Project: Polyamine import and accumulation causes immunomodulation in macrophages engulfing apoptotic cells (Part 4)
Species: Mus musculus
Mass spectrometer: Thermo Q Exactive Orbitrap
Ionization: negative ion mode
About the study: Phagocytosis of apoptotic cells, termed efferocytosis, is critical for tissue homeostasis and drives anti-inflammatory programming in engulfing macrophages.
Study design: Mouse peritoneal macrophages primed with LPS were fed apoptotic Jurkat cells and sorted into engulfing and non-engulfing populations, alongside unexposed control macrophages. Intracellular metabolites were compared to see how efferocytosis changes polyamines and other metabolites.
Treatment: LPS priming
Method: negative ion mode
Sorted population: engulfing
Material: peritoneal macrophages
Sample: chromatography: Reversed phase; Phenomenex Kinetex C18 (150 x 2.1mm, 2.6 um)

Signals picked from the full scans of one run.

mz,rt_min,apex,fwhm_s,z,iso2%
234.871,0.35,4.0e3,3,-,-
129.974,0.36,4.8e3,9,-,-
157.920,0.36,4.8e3,8,-,-
126.066,0.36,4.1e3,2,-,-
107.940,0.36,4.0e3,4,-,-
156.004,0.36,3.8e3,4,-,-
138.018,0.36,1.5e4,6,-,-
262.976,0.36,5.2e3,6,-,-
136.897,0.36,5.2e3,13,-,-
168.065,0.36,4.1e3,6,-,-
145.050,0.37,1.3e4,17,-,-
142.981,0.37,5.5e3,5,-,-
118.991,0.37,5.3e3,19,-,-
122.974,0.38,4.9e3,4,-,-
221.957,0.39,4.4e3,4,-,-
137.045,0.40,9.2e3,7,-,-
144.991,0.41,5.0e3,9,-,-
155.943,0.41,4.6e3,6,-,-
157.050,0.41,8.0e3,8,-,-
209.003,0.41,5.3e3,20,-,-
213.185,0.41,4.7e3,7,-,-
111.027,0.41,3.9e3,5,-,-
256.959,0.42,5.2e3,4,-,-
162.030,0.42,5.1e3,7,-,-
189.077,0.42,5.0e3,4,-,-
154.086,0.42,4.8e3,7,-,-
102.055,0.42,4.3e3,3,-,-
116.934,0.42,3.9e3,4,-,-
167.056,0.42,3.7e3,4,-,-
197.042,0.43,4.9e3,5,-,-
123.030,0.43,4.7e3,11,-,-
171.001,0.43,4.7e3,7,-,-
144.073,0.44,6.5e3,25,-,-
126.066,0.44,4.5e3,5,-,-
138.018,0.45,1.6e4,3,-,-
145.050,0.45,1.3e4,12,-,-
157.011,0.45,6.3e3,8,-,-
147.040,0.45,5.3e3,5,-,-
237.870,0.45,5.2e3,8,-,-
150.998,0.45,4.5e3,3,-,-
94.982,0.45,4.5e3,3,-,-
256.846,0.45,4.5e3,7,-,-
173.045,0.45,4.1e3,5,-,-
158.089,0.45,3.7e3,4,-,-
235.170,0.46,5.0e3,5,-,-
161.011,0.46,4.8e3,4,-,-
117.931,0.46,4.8e3,6,-,-
152.082,0.46,5.5e3,9,-,-
220.959,0.46,4.8e3,4,-,-
103.017,0.48,1.0e4,4,-,-
242.943,0.48,5.1e3,3,-,-
116.985,0.48,4.7e3,3,-,-
145.069,0.48,4.6e3,5,-,-
68.015,0.48,4.1e3,3,-,-
235.973,0.49,5.2e3,23,-,-
142.982,0.49,4.3e3,2,-,-
360.970,0.50,4.8e4,3,-,-
99.924,0.50,3.1e4,21,-,-
365.987,0.51,8.0e4,2,-,-
464.972,0.51,6.4e4,2,-,-
446.928,0.51,3.9e4,2,-,-
372.977,0.51,3.5e4,2,-,-
160.934,0.51,1.4e4,2,-,-
172.000,0.52,1.1e5,2,-,-
132.029,0.52,1.1e5,1,-,-
354.993,0.52,9.9e4,5,-,-
692.013,0.52,9.1e4,1,-,-
356.992,0.52,7.9e4,3,-,-
299.008,0.52,5.0e4,1,-,-
86.751,0.52,2.8e4,2,-,-
513.019,0.52,1.6e5,1,-,-
512.021,0.52,1.6e5,2,-,-
258.015,0.52,1.6e5,5,-,-
302.005,0.52,1.6e5,5,-,-
341.999,0.52,1.3e5,4,-,-
290.005,0.52,8.2e4,4,-,-
304.000,0.52,7.2e4,5,-,-
338.016,0.52,7.1e4,4,-,-
674.039,0.52,4.4e4,1,-,-
348.976,0.52,3.1e4,1,-,-
466.961,0.53,1.4e5,2,-,-
552.024,0.53,1.4e5,3,-,-
441.983,0.53,1.1e5,2,-,-
178.972,0.53,8.8e4,2,-,-
217.002,0.53,8.8e4,2,-,-
792.990,0.53,8.4e4,2,1,91
504.033,0.53,8.2e4,1,-,-
562.009,0.53,7.4e4,2,1,-
468.957,0.53,6.5e4,1,-,-
561.009,0.53,5.8e4,1,-,-
391.008,0.53,4.1e4,3,-,-
329.532,0.53,1.6e5,3,-,-
183.995,0.53,8.3e4,3,-,-
331.026,0.53,7.4e4,4,-,-
305.069,0.53,5.4e4,3,-,-
660.070,0.53,5.3e4,4,-,-
159.526,0.53,5.2e4,3,-,-
176.992,0.53,4.0e4,3,-,-
779.024,0.53,4.0e4,2,-,-
289.010,0.53,3.0e4,2,-,-
345.024,0.53,2.7e4,2,-,-
176.495,0.53,2.5e4,2,-,-
546.967,0.54,1.3e5,4,-,-
494.048,0.54,1.1e5,3,2,-
539.947,0.54,8.6e4,4,-,-
302.533,0.54,8.0e4,5,-,-
238.891,0.54,7.9e4,3,-,-
872.994,0.54,6.8e4,3,-,-
260.011,0.54,6.4e4,6,-,-
528.976,0.54,5.9e4,3,-,-
874.989,0.54,4.7e4,1,-,-
169.975,0.54,4.2e4,3,-,-
169.491,0.54,3.8e4,3,-,-
318.511,0.54,1.4e5,2,-,-
98.965,0.55,1.2e5,1,-,-
552.525,0.55,7.0e4,3,-,-
427.508,0.55,6.8e4,4,-,-
387.005,0.55,6.1e4,3,-,-
500.930,0.55,5.8e4,2,-,-
742.918,0.55,5.6e4,5,-,-
436.965,0.55,5.1e4,3,-,-
299.019,0.55,4.8e4,4,-,-
892.963,0.55,4.6e4,3,-,-
302.051,0.55,4.3e4,3,-,-
910.940,0.55,4.0e4,2,-,-
292.000,0.55,3.5e4,3,-,-
337.020,0.55,3.2e4,3,-,-
130.050,0.56,1.5e5,5,-,-
168.005,0.56,1.3e5,4,-,-
313.052,0.56,1.2e5,3,-,-
644.943,0.56,1.2e5,3,-,-
329.950,0.56,1.1e5,2,-,-
247.057,0.56,1.0e5,5,-,-
196.975,0.56,1.0e5,3,-,-
430.999,0.56,9.4e4,5,-,-
592.025,0.56,8.9e4,3,2,-
758.884,0.56,8.2e4,3,-,-
247.093,0.56,7.6e4,4,-,-
454.967,0.56,7.4e4,2,-,-
494.968,0.56,7.3e4,3,-,-
379.971,0.56,6.1e4,2,-,-
327.014,0.56,5.8e4,4,-,-
330.094,0.56,5.5e4,5,-,-
183.516,0.56,5.4e4,4,-,-
552.944,0.56,5.3e4,3,-,-
464.953,0.56,5.3e4,3,-,-
280.962,0.56,5.2e4,5,-,-
365.006,0.56,4.8e4,2,-,-
411.029,0.56,4.7e4,3,-,-
244.001,0.56,4.0e4,5,-,-
359.049,0.56,4.0e4,4,-,-
211.987,0.56,4.0e4,3,-,-
461.081,0.56,3.5e4,4,-,-
245.077,0.56,1.8e5,4,-,-
476.915,0.56,1.7e5,3,-,-
284.032,0.56,1.7e5,4,-,-
660.907,0.56,1.5e5,3,-,-
387.044,0.56,1.5e5,5,-,-
160.024,0.56,1.4e5,4,-,-
678.880,0.56,1.4e5,3,-,-
353.995,0.56,1.4e5,5,-,-
127.872,0.56,1.3e5,5,-,-
98.954,0.56,1.3e5,4,-,-
856.860,0.56,1.2e5,3,-,-
210.863,0.56,9.3e4,4,-,-
391.064,0.56,9.2e4,3,-,-
777.013,0.56,8.7e4,3,-,-
580.903,0.56,7.2e4,3,-,-
876.831,0.56,6.9e4,3,-,-
680.876,0.56,6.5e4,3,-,-
294.091,0.56,6.3e4,4,-,-
88.038,0.56,5.5e4,3,-,-
451.973,0.56,5.2e4,5,-,-
149.010,0.56,4.2e4,1,-,-
173.830,0.56,4.1e4,3,-,-
335.047,0.56,3.4e4,4,-,-
82.258,0.56,2.9e4,3,-,-
112.936,0.57,1.2e5,3,-,-
194.953,0.57,1.0e5,4,-,-
368.843,0.57,8.5e4,4,-,-
143.081,0.57,7.4e4,4,-,-
156.029,0.57,5.1e4,4,-,-
954.835,0.57,5.0e4,3,-,-
145.539,0.57,4.9e4,3,-,-
138.969,0.57,4.7e4,5,-,-
169.833,0.57,4.2e4,4,-,-
257.007,0.57,2.9e4,5,-,-
123.042,0.57,1.3e5,2,-,-
129.869,0.57,7.8e4,3,-,-
427.926,0.57,7.3e4,2,-,-
378.939,0.57,6.8e4,3,-,-
250.039,0.57,5.4e4,5,-,-
306.844,0.57,4.6e4,3,-,-
956.677,0.57,3.9e4,2,-,-
147.029,0.58,1.6e5,5,-,-
874.833,0.58,1.4e5,4,-,-
174.828,0.58,1.3e5,3,-,-
137.890,0.58,1.2e5,5,-,-
262.076,0.58,1.1e5,4,-,-
175.043,0.58,9.8e4,3,-,-
